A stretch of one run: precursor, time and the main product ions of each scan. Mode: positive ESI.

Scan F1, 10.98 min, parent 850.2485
**+++ (40-100%)** 73.0474 285.0092 299.0609 355.0684 359.0272
**++ (10-40%)** 91.0577 149.0446 167.0556 223.0630 225.0427 268.9777 281.0507 341.0172 356.0702

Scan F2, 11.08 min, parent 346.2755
**+++ (40-100%)** 75.0265 286.2186 304.2291
**++ (10-40%)** 93.0368 117.0729
**+ (0-10%)** 57.0705 76.0261 230.2107 242.2290 260.2391 287.2207 296.0625 305.2312

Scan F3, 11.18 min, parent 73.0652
**+++ (40-100%)** 58.9533 60.2623 62.4068 64.2330 67.0488 71.3188 73.0654
**++ (10-40%)** 54.2500 61.3530

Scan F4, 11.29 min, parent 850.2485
**+++ (40-100%)** 73.0473 285.0086 299.0608 355.0682 359.0260
**++ (10-40%)** 91.0579 149.0446 167.0549 223.0639 225.0424 268.9779 281.0508 341.0168 356.0698

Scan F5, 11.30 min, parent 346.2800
**+++ (40-100%)** 75.0266 286.2188 304.2292
**++ (10-40%)** 93.0369 117.0730 305.2313
**+ (0-10%)** 76.0261 230.2108 242.2299 260.2400 287.2214 296.0644

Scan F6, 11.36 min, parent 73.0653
**+++ (40-100%)** 73.0654
**++ (10-40%)** 55.3420 65.8025 69.4020

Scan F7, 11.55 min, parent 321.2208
**+++ (40-100%)** 321.2200
**++ (10-40%)** 186.2219
**+ (0-10%)** 54.9942 90.0255 187.2243 267.2086

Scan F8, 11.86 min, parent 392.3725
**+++ (40-100%)** 149.0226
**++ (10-40%)** 114.0916 186.2216
**+ (0-10%)** 57.0705 61.0323 72.9188 74.0722 77.9507 150.0268 176.0887 271.1898 289.8514 295.8573 379.3755

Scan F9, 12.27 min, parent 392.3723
**+++ (40-100%)** 149.0231
**++ (10-40%)** 186.2215 312.2323
**+ (0-10%)** 58.9897 77.8773 89.0601 172.9957 258.1619 291.6815

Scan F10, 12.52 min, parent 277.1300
**+++ (40-100%)** 157.0493
**++ (10-40%)** 115.0393 129.0183
**+ (0-10%)** 62.8875 113.9344 132.9723 191.0889 239.8360

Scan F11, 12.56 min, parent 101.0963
**+++ (40-100%)** 59.0609 74.0969
**++ (10-40%)** 50.6094 51.5932 58.1275 70.2649 72.7998 81.6228 90.0249

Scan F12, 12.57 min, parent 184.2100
**+++ (40-100%)** 143.0632 167.0995
**++ (10-40%)** 69.0453 75.0266 93.0369
**+ (0-10%)** 62.0738 63.9532 64.9766 83.0862 133.0103 148.8185 169.0793 184.2061

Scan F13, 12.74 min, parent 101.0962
**+++ (40-100%)** 59.0611
**++ (10-40%)** 63.6030 74.0969
**+ (0-10%)** 62.4227 73.6131

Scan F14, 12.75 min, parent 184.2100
**+++ (40-100%)** 143.0632 167.0995
**++ (10-40%)** 69.0453 75.0266 93.0369 184.2061
**+ (0-10%)** 59.9186 69.0703 83.0859 111.0924 126.9496 148.8122 169.0792

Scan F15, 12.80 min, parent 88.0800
**+++ (40-100%)** 88.0761
**++ (10-40%)** 70.0656 72.0449
**+ (0-10%)** 60.0812

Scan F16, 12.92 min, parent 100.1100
**+++ (40-100%)** 59.0611 83.0860
**++ (10-40%)** 59.9253 63.8959 77.0389

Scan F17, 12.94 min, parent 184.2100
**+++ (40-100%)** 143.0632 167.0995
**++ (10-40%)** 69.0453 75.0266 93.0369
**+ (0-10%)** 63.9601 69.0703 127.0013 169.0786

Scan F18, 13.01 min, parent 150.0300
**+++ (40-100%)** 150.0264
**++ (10-40%)** 59.0498 73.0653 89.0602
**+ (0-10%)** 122.0312

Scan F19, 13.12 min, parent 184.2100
**+++ (40-100%)** 143.0632 167.0995
**++ (10-40%)** 69.0453 75.0266 93.0367
**+ (0-10%)** 53.9904 68.0453 69.0704 83.0857 97.1016 169.0793

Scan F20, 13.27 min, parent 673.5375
**+++ (40-100%)** 75.0265
**++ (10-40%)** 93.0371 117.0729 304.2296
**+ (0-10%)** 68.8913 72.9169 77.0855 191.9499 286.2169 455.7332 521.4493

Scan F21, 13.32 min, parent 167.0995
**+++ (40-100%)** 167.0996
**++ (10-40%)** 73.0653 111.0209 149.0233 151.0956
**+ (0-10%)** 89.0601 94.9453 99.1330

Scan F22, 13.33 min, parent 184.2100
**+++ (40-100%)** 143.0631 167.0993
**++ (10-40%)** 69.0452 75.0265 93.0369
**+ (0-10%)** 80.9776 147.8335 169.0791

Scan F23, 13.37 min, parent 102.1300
**+++ (40-100%)** 102.1278
**++ (10-40%)** 74.0969
**+ (0-10%)** 51.4485 51.7420 54.8749 77.5136 89.3430

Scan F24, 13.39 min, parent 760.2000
**+++ (40-100%)** 73.0474 223.0633 285.0086 299.0606 355.0684 359.0278
**++ (10-40%)** 91.0577 225.0428 268.9788 281.0512 341.0177 356.0706
**+ (0-10%)** 149.0450 360.0269

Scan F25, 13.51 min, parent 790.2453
**+++ (40-100%)** 73.0474 237.0789 285.0093 299.0608 355.0683 359.0268
**++ (10-40%)** 91.0575 149.0449 281.0508 299.0314 341.0142
**+ (0-10%)** 167.0562 650.5717 731.0726

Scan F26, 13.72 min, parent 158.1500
**+++ (40-100%)** 158.1535
**++ (10-40%)** 102.0916
**+ (0-10%)** 54.9565 57.9245 71.0006 72.9189 80.0445

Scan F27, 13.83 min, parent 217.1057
**+++ (40-100%)** 217.1043
**++ (10-40%)** 69.0706 111.0438 111.1170 155.0703 173.0806
**+ (0-10%)** 83.0498 90.0256 116.9447 129.0548 135.9621 199.0952

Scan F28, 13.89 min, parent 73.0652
**+++ (40-100%)** 73.0652
**++ (10-40%)** 52.8665 65.9493

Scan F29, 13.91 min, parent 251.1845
**+++ (40-100%)** 59.0499 149.0231
**++ (10-40%)** 233.1920
**+ (0-10%)** 52.0420 81.9437

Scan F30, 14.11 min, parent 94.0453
**+++ (40-100%)** 71.0295
**++ (10-40%)** 80.0349 82.0139
**+ (0-10%)** 57.9338 67.0555 71.9502 72.9197

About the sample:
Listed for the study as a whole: Bacteria, Fungi
Mass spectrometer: Q Exactive Plus
Study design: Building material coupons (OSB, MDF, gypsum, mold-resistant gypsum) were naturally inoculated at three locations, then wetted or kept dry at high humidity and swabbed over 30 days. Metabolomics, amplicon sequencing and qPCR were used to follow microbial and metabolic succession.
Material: building material coupon swab
Setting: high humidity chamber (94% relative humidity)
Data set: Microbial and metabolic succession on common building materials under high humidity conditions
